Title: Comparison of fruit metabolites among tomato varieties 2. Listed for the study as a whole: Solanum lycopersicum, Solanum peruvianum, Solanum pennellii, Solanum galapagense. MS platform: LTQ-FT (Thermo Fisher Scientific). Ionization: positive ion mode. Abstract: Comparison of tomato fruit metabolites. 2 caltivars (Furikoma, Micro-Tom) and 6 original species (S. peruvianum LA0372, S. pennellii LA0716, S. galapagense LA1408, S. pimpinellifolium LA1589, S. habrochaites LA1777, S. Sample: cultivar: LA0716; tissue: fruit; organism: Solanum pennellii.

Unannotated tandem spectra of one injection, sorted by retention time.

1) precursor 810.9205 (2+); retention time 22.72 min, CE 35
Product m/z, Rel. Int.
308.4291, 0.025
666.1133, 0.119
679.8124, 0.283
680.4770, 0.227
722.3152, 0.083
722.9803, 0.068
727.7137, 0.048
736.5248, 1.000
737.3714, 0.108
787.8171, 0.085
788.4415, 0.077
789.0452, 0.023
793.1476, 0.075
793.9568, 0.031
801.7166, 0.034
994.3808, 0.028
1065.4799, 0.079
1066.6038, 0.030
1164.5635, 0.162
1165.5376, 0.082
1221.4700, 0.073
1222.5570, 0.044

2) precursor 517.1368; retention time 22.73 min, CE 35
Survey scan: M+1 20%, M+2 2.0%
Product m/z, Rel. Int.
163.1154, 0.026
337.0117, 0.024
456.3511, 0.054
499.0928, 1.000

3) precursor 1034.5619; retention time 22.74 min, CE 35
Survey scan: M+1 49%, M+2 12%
Product m/z, Rel. Int.
398.4717, 0.047
416.4926, 0.074
578.4117, 0.050
872.4670, 0.035
902.5968, 0.055
1016.5237, 1.000
1017.2963, 0.022

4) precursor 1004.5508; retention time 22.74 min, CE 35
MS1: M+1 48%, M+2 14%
Product m/z, Rel. Int.
398.4226, 0.040
416.3860, 0.093
530.3693, 0.020
548.5222, 0.036
842.4817, 0.031
854.5071, 0.021
872.4399, 0.133
986.4658, 1.000
987.4503, 0.067

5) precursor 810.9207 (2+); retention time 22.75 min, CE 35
Product m/z, Rel. Int.
308.1784, 0.025
609.2306, 0.024
666.0402, 0.131
680.0648, 0.486
680.8872, 0.035
722.6666, 0.166
727.5762, 0.053
728.4984, 0.022
736.5620, 1.000
737.3809, 0.118
788.0649, 0.187
788.8909, 0.052
793.0893, 0.113
793.9769, 0.036
801.5549, 0.050
994.4309, 0.040
1065.4941, 0.091
1066.6198, 0.039
1164.4684, 0.193
1165.5352, 0.089
1221.5989, 0.056
1222.4890, 0.043

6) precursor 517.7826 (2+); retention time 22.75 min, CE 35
Product m/z, Rel. Int.
163.0980, 0.022
337.0872, 0.027
457.3110, 0.020
499.0700, 1.000

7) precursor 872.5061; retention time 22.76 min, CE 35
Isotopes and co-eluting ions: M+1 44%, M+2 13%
Product m/z, Rel. Int.
398.4163, 0.025
416.4934, 0.024
854.4726, 1.000
855.4585, 0.060

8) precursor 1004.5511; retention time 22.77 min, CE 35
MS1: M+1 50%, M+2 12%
Product m/z, Rel. Int.
398.4465, 0.057
416.3918, 0.105
548.4673, 0.066
842.4266, 0.038
872.5013, 0.150
986.5142, 1.000
987.5636, 0.062

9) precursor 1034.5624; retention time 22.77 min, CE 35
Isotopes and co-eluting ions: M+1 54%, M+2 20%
Product m/z, Rel. Int.
398.4888, 0.036
416.4745, 0.085
578.3615, 0.060
872.4052, 0.026
902.5735, 0.067
1016.5474, 1.000
1017.5385, 0.030

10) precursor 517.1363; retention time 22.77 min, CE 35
Product m/z, Rel. Int.
163.1487, 0.038
337.0378, 0.021
456.2928, 0.058
457.3395, 0.028
499.0745, 1.000

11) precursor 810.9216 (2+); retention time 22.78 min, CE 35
Product m/z, Rel. Int.
308.2865, 0.054
665.7809, 0.135
666.5496, 0.097
680.0441, 0.825
680.9324, 0.076
722.3609, 0.150
723.0447, 0.136
727.6310, 0.081
736.2973, 1.000
736.9445, 0.873
787.7867, 0.157
788.5546, 0.184
793.1469, 0.122
793.9089, 0.037
994.4085, 0.046
1065.4547, 0.102
1066.4678, 0.069
1164.4564, 0.341
1165.5013, 0.212
1166.6266, 0.038
1221.5953, 0.087
1222.5940, 0.087

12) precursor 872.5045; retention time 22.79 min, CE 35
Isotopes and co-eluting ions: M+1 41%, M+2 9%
Product m/z, Rel. Int.
398.3744, 0.031
416.4440, 0.021
854.4713, 1.000
855.4952, 0.060

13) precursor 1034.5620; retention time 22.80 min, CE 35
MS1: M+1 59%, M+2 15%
Product m/z, Rel. Int.
398.3813, 0.045
416.3883, 0.094
578.4365, 0.056
872.4182, 0.032
902.4257, 0.070
1016.5244, 1.000
1017.5818, 0.037

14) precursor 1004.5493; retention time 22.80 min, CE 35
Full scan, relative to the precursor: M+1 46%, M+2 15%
Product m/z, Rel. Int.
398.4086, 0.041
416.4961, 0.091
548.3781, 0.036
872.4976, 0.112
986.5215, 1.000
987.6172, 0.052

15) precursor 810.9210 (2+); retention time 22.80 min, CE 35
Product m/z, Rel. Int.
308.2542, 0.029
665.8723, 0.082
666.5744, 0.055
680.0754, 0.486
680.9504, 0.030
722.7050, 0.106
727.6819, 0.064
736.5526, 1.000
737.4087, 0.109
787.7808, 0.084
788.5016, 0.118
793.2337, 0.057
793.9647, 0.030
801.5468, 0.024
994.3950, 0.034
1065.4690, 0.085
1066.4700, 0.037
1164.4995, 0.183
1165.5049, 0.101
1166.4410, 0.024
1221.4697, 0.076
1222.6219, 0.028

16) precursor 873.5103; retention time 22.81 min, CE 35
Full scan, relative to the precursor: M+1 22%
Product m/z, Rel. Int.
855.4816, 1.000
856.4916, 0.040

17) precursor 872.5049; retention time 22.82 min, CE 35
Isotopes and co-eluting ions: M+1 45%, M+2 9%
Product m/z, Rel. Int.
854.5110, 1.000
855.5138, 0.083

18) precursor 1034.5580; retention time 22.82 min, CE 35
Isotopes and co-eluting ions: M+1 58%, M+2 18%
Product m/z, Rel. Int.
398.4034, 0.045
416.3766, 0.068
578.4054, 0.049
902.5192, 0.048
1016.5085, 1.000
1017.4734, 0.030

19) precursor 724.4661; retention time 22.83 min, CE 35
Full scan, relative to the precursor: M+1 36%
Product m/z, Rel. Int.
255.1796, 0.035
706.5018, 1.000
707.5529, 0.065

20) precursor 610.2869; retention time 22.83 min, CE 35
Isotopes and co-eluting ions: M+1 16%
Product m/z, Rel. Int.
195.0841, 0.129
196.0686, 0.065
236.1842, 0.061
237.2239, 0.024
337.2328, 0.023
365.3220, 0.073
366.2101, 0.123
367.2578, 0.027
368.2520, 0.060
369.3089, 0.082
397.2656, 0.433
398.2502, 1.000
435.2687, 0.028
436.2316, 0.087
437.2067, 0.082
448.2358, 0.469
449.2532, 0.896
561.2827, 0.024
577.2817, 0.024
578.2272, 0.328
592.3552, 0.048
593.3344, 0.039

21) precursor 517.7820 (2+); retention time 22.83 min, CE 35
Product m/z, Rel. Int.
444.1836, 0.023
457.3237, 0.032
458.3683, 0.212
499.0509, 1.000
500.4072, 0.038

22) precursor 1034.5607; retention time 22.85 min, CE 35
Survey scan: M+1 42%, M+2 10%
Product m/z, Rel. Int.
398.4739, 0.043
416.4595, 0.077
560.4404, 0.026
578.3510, 0.060
872.5303, 0.023
902.4453, 0.075
1016.4916, 1.000
1017.4451, 0.021

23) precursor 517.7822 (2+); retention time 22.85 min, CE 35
Product m/z, Rel. Int.
163.0939, 0.036
273.2982, 0.047
354.8230, 0.023
357.2657, 0.033
426.2383, 0.029
429.2989, 0.060
444.3212, 0.096
457.3304, 0.039
458.3587, 1.000
499.1213, 0.887
500.3524, 0.064

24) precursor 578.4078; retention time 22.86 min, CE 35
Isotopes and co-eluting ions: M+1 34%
Product m/z, Rel. Int.
255.2087, 0.162
560.4183, 1.000
561.3894, 0.056

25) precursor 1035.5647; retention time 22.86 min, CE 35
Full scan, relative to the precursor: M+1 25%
Product m/z, Rel. Int.
398.3120, 0.022
399.4272, 0.033
416.3922, 0.037
417.4034, 0.035
578.3748, 0.023
579.4811, 0.034
873.5087, 0.021
903.5994, 0.043
1017.4969, 1.000

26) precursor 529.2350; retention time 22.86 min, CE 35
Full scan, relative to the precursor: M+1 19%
Product m/z, Rel. Int.
198.0172, 0.043
222.2333, 0.064
254.1263, 0.576
297.1356, 0.103
325.1896, 0.025
400.2042, 1.000
457.2730, 0.036
462.7473, 0.022
463.3768, 0.021
511.2380, 0.045
520.0316, 0.227
520.8975, 0.038

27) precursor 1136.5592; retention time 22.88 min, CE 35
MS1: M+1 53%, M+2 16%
Product m/z, Rel. Int.
458.3486, 0.060
620.4130, 0.028
944.5029, 0.026
1076.4497, 1.000
1118.4445, 0.081

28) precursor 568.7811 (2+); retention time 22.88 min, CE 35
Product m/z, Rel. Int.
279.0824, 0.131
407.4721, 0.135
443.6607, 0.140
449.4817, 0.120
452.3198, 0.185
462.5788, 0.146
471.2060, 0.984
472.4244, 0.122
478.2906, 0.142
487.5034, 0.206
501.8751, 0.151
504.3949, 0.147
521.7582, 0.232
525.2859, 0.167
536.8317, 0.680
547.9737, 0.165
550.2486, 1.000
551.2861, 0.881
552.3885, 0.555
559.7628, 0.694
741.2184, 0.231
786.0098, 0.188

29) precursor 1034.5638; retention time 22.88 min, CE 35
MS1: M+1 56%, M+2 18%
Product m/z, Rel. Int.
416.4306, 0.086
560.5035, 0.027
578.4539, 0.055
872.4557, 0.021
902.4906, 0.063
1016.4949, 1.000
1017.7330, 0.024

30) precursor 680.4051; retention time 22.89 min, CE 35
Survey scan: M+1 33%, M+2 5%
Product m/z, Rel. Int.
435.3138, 0.030
507.2662, 0.028
519.2382, 0.030
591.2795, 0.042
606.2728, 0.072
620.3833, 1.000
662.3496, 0.040

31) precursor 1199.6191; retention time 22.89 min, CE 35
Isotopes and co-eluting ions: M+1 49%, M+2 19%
Product m/z, Rel. Int.
618.2004, 0.074
639.3706, 0.523
711.3320, 0.402
745.3353, 0.192
874.2363, 0.087
1025.2728, 0.451
1027.5703, 0.367
1037.6744, 0.482
1067.5375, 0.170
1070.2928, 0.241
1083.3961, 0.201
1111.4688, 0.177
1139.9810, 0.177
1181.4657, 1.000

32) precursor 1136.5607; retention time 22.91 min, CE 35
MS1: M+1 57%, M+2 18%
Product m/z, Rel. Int.
458.4232, 0.052
620.4583, 0.025
1076.3904, 1.000
1118.5233, 0.090

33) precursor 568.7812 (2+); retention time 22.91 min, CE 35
Product m/z, Rel. Int.
184.1423, 0.076
220.1455, 0.161
263.0885, 0.051
267.2039, 0.063
343.3207, 0.074
384.2480, 0.136
406.4722, 0.065
453.0644, 0.061
453.8435, 0.087
464.3653, 0.110
471.0073, 1.000
473.0612, 0.065
478.9771, 0.060
487.7202, 0.145
489.6100, 0.076
523.0843, 0.178
530.5831, 0.221
550.2034, 0.558
551.2258, 0.188
705.2618, 0.131
706.2852, 0.090
714.5833, 0.203

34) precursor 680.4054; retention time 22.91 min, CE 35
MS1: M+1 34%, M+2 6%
Product m/z, Rel. Int.
273.3194, 0.022
435.2103, 0.020
507.2864, 0.023
519.2593, 0.028
591.2285, 0.042
606.2393, 0.078
620.3576, 1.000
662.4997, 0.035

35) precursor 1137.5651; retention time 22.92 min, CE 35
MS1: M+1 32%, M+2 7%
Product m/z, Rel. Int.
458.3292, 0.046
459.3897, 0.034
620.4104, 0.021
621.3929, 0.020
945.5060, 0.021
1076.3853, 0.229
1077.4233, 1.000
1119.4412, 0.088

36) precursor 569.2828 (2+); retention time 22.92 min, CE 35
Product m/z, Rel. Int.
220.3316, 0.251
381.9503, 0.304
389.1134, 0.314
396.1574, 0.262
407.4951, 0.333
408.3411, 1.000
409.8566, 0.338
426.8193, 0.256
437.2316, 0.276
448.9460, 0.227
477.3129, 0.165
478.0089, 0.137
505.6625, 0.360
527.1812, 0.371
537.3726, 0.758
548.6873, 0.487
550.3163, 0.233
551.1750, 0.282
551.8135, 0.151
552.9042, 0.178
559.8135, 0.232
826.6972, 0.163

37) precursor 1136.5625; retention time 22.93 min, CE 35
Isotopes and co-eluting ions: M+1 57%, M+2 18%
Product m/z, Rel. Int.
458.3885, 0.060
620.5189, 0.030
944.4259, 0.025
1076.3574, 1.000
1118.4486, 0.067

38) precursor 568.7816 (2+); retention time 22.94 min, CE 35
Product m/z, Rel. Int.
220.4362, 0.402
305.2297, 0.159
345.3315, 0.116
369.1558, 0.193
381.2130, 0.150
406.3920, 0.374
407.1999, 0.350
416.2730, 0.202
418.5817, 0.136
433.2534, 0.178
470.1855, 0.118
471.3651, 0.540
497.2366, 0.395
514.4342, 0.169
524.4928, 0.376
525.4638, 0.264
539.2139, 0.116
543.6973, 0.203
548.2176, 0.903
550.3692, 0.516
551.5524, 1.000
954.4875, 0.206

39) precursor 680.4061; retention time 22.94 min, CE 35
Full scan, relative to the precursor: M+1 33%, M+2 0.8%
Product m/z, Rel. Int.
435.3114, 0.027
507.1936, 0.030
519.2767, 0.030
591.2141, 0.049
606.2099, 0.088
620.3432, 1.000
662.4290, 0.042

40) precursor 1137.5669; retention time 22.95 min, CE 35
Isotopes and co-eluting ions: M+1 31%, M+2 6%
Product m/z, Rel. Int.
458.3829, 0.044
459.3782, 0.026
1076.3993, 0.257
1077.4314, 1.000
1119.4250, 0.094

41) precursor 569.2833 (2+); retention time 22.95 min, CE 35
Product m/z, Rel. Int.
307.1531, 0.294
375.1871, 0.141
392.9964, 0.264
407.1546, 0.090
408.2758, 1.000
431.4551, 0.099
444.1703, 0.260
463.9243, 0.284
465.2936, 0.176
493.3552, 0.391
497.1120, 0.201
501.7692, 0.201
502.6074, 0.457
531.3741, 0.220
537.4153, 0.396
539.4312, 0.332
541.3387, 0.130
546.7024, 0.092
551.4497, 0.391
552.4839, 0.131
872.5443, 0.158
992.2175, 0.240

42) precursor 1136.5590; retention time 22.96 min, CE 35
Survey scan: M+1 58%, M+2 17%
Product m/z, Rel. Int.
458.3634, 0.068
620.4689, 0.023
1076.3972, 1.000
1118.4832, 0.096

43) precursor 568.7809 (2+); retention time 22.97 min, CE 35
Product m/z, Rel. Int.
220.2151, 0.480
283.2707, 0.114
301.4442, 0.167
322.3215, 0.135
407.3365, 0.237
443.2051, 0.345
449.3601, 0.089
470.4901, 0.152
471.3668, 0.192
472.2292, 0.134
475.0578, 0.141
487.0553, 0.135
492.4095, 0.102
507.6893, 0.134
511.2686, 0.093
529.7051, 0.284
540.5126, 0.129
541.9049, 0.407
546.8629, 0.167
550.2060, 0.485
551.3942, 1.000
559.9313, 0.175

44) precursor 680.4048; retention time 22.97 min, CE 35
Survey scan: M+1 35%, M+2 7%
Product m/z, Rel. Int.
435.2190, 0.022
507.3215, 0.023
519.2429, 0.033
591.3055, 0.048
606.3124, 0.076
620.3484, 1.000
662.4036, 0.040

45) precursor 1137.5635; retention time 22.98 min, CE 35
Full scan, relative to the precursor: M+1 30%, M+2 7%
Product m/z, Rel. Int.
458.3551, 0.042
459.4227, 0.031
621.5118, 0.022
945.4413, 0.021
1076.5176, 0.293
1077.4590, 1.000
1119.5715, 0.086

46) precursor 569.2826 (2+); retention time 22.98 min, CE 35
Product m/z, Rel. Int.
350.3403, 0.202
371.4700, 0.344
407.5591, 0.419
408.3710, 0.618
416.5109, 0.197
456.1744, 0.226
463.0436, 0.483
472.3407, 0.590
504.1224, 1.000
510.6444, 0.213
531.2579, 0.315
533.5931, 0.203
540.5428, 0.245
541.4849, 0.718
545.5628, 0.533
548.1043, 0.501
550.7573, 0.415
551.4438, 0.765
552.1825, 0.193
555.4979, 0.860
957.3653, 0.194
974.4517, 0.263

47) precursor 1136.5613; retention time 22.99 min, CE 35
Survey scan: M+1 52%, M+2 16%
Product m/z, Rel. Int.
458.4154, 0.049
620.3630, 0.020
944.4399, 0.030
1076.4817, 1.000
1118.4604, 0.077

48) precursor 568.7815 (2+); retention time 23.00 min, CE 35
Product m/z, Rel. Int.
165.3278, 0.185
220.2276, 0.561
227.1658, 0.174
292.5870, 0.152
336.7280, 0.555
341.1680, 0.271
350.0861, 0.209
370.5164, 0.233
471.3215, 0.315
472.6812, 0.353
483.6622, 0.260
487.5900, 0.433
495.2756, 0.964
498.3100, 0.223
511.6027, 0.728
531.3259, 0.553
542.4864, 0.376
545.2509, 0.556
550.2535, 1.000
551.3173, 0.692
552.5546, 0.158
560.1694, 0.153

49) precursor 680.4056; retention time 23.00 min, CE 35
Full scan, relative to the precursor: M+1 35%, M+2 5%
Product m/z, Rel. Int.
435.2912, 0.030
507.2775, 0.033
519.2179, 0.030
591.3303, 0.044
606.2100, 0.069
620.3290, 1.000
662.3591, 0.047

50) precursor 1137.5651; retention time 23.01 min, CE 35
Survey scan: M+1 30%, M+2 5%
Product m/z, Rel. Int.
458.4188, 0.028
459.3506, 0.025
945.5542, 0.020
1077.3572, 1.000
1119.5881, 0.085

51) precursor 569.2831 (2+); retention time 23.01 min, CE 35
Product m/z, Rel. Int.
220.0010, 0.109
250.9972, 0.135
301.2407, 0.206
305.4200, 0.140
401.2379, 0.273
408.2765, 0.121
409.6062, 0.231
449.7056, 0.346
462.7823, 0.192
465.2515, 0.130
472.0541, 0.375
479.3576, 0.345
495.1859, 0.198
532.9034, 0.186
537.1676, 0.339
537.8501, 0.238
540.9856, 0.147
542.2273, 0.248
545.8290, 0.512
547.9339, 0.605
551.2874, 1.000
560.7723, 0.477

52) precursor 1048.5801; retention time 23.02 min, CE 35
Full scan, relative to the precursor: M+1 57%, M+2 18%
Product m/z, Rel. Int.
412.4164, 0.031
430.3793, 0.029
916.5631, 0.053
1030.4976, 1.000
1031.5508, 0.033

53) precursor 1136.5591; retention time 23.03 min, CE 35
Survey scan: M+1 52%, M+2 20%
Product m/z, Rel. Int.
458.5140, 0.065
1076.3696, 1.000
1118.5428, 0.091

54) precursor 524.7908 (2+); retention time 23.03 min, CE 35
Product m/z, Rel. Int.
236.1446, 0.148
323.2855, 0.209
324.5820, 0.246
359.2134, 0.278
370.2175, 0.221
400.3990, 0.315
405.9174, 0.153
412.5556, 0.191
434.8176, 0.165
443.6707, 0.669
460.4476, 0.280
479.2668, 0.305
481.7573, 0.264
488.3712, 0.661
489.2430, 0.463
492.3487, 1.000
496.2487, 0.148
499.7153, 0.265
506.2839, 0.736
507.3412, 0.579
675.2455, 0.215
916.5571, 0.186

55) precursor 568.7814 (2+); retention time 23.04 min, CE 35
Product m/z, Rel. Int.
221.1182, 0.123
406.1544, 0.255
407.2203, 0.181
408.2513, 0.137
463.0252, 0.149
471.1243, 0.155
472.9161, 0.151
479.5428, 0.123
487.7270, 0.267
495.4880, 0.170
499.8289, 0.125
504.8009, 0.118
522.5643, 0.128
536.9854, 0.407
545.3710, 1.000
548.0688, 0.334
550.1837, 0.652
551.1803, 0.288
552.3413, 0.171
553.2466, 0.156
559.7044, 0.194
590.8025, 0.210

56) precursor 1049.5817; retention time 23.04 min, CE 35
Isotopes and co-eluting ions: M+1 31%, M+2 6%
Product m/z, Rel. Int.
413.3835, 0.024
917.5729, 0.036
1031.4844, 1.000
1032.5916, 0.023

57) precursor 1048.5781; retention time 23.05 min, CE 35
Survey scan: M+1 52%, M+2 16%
Product m/z, Rel. Int.
412.4124, 0.028
430.4581, 0.023
916.5024, 0.043
1030.4761, 1.000
1031.6169, 0.023

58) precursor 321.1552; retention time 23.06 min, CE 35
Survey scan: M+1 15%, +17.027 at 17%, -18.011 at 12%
Product m/z, Rel. Int.
156.0718, 0.184
163.1893, 0.158
177.1422, 1.000
182.9645, 0.117
192.9534, 0.182
194.2204, 0.395
215.0683, 0.185
227.1743, 0.348
245.3105, 0.196
257.9564, 0.179
261.2717, 0.703
263.2566, 0.143
265.2682, 0.614
276.0912, 0.154
277.2479, 0.558
285.1323, 0.789
291.2857, 0.237
293.1805, 0.806
303.0562, 0.958
304.0425, 0.339
306.3231, 0.347
312.1712, 0.202

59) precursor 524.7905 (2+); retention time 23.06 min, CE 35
Product m/z, Rel. Int.
340.9681, 0.488
355.3613, 0.239
359.2849, 0.186
365.0666, 0.365
392.3515, 0.368
405.7659, 0.768
411.1404, 0.201
418.7196, 0.245
434.6155, 0.185
443.3986, 0.263
444.1171, 0.241
460.4282, 0.417
462.1542, 0.255
463.1680, 0.236
470.7182, 0.193
478.5832, 0.265
492.1480, 0.748
504.2884, 0.330
506.1598, 1.000
507.4029, 0.853
508.2037, 0.195
629.0805, 0.258

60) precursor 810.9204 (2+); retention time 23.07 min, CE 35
Product m/z, Rel. Int.
308.2697, 0.023
538.2392, 0.024
666.0208, 0.115
679.8146, 0.277
680.4582, 0.240
722.3286, 0.103
723.1290, 0.082
727.6731, 0.064
736.5489, 1.000
737.4262, 0.069
788.0718, 0.198
793.1487, 0.096
801.6443, 0.029
994.4216, 0.045
1065.3585, 0.083
1066.3364, 0.050
1164.5431, 0.193
1165.5696, 0.084
1221.4689, 0.077
1222.4995, 0.046
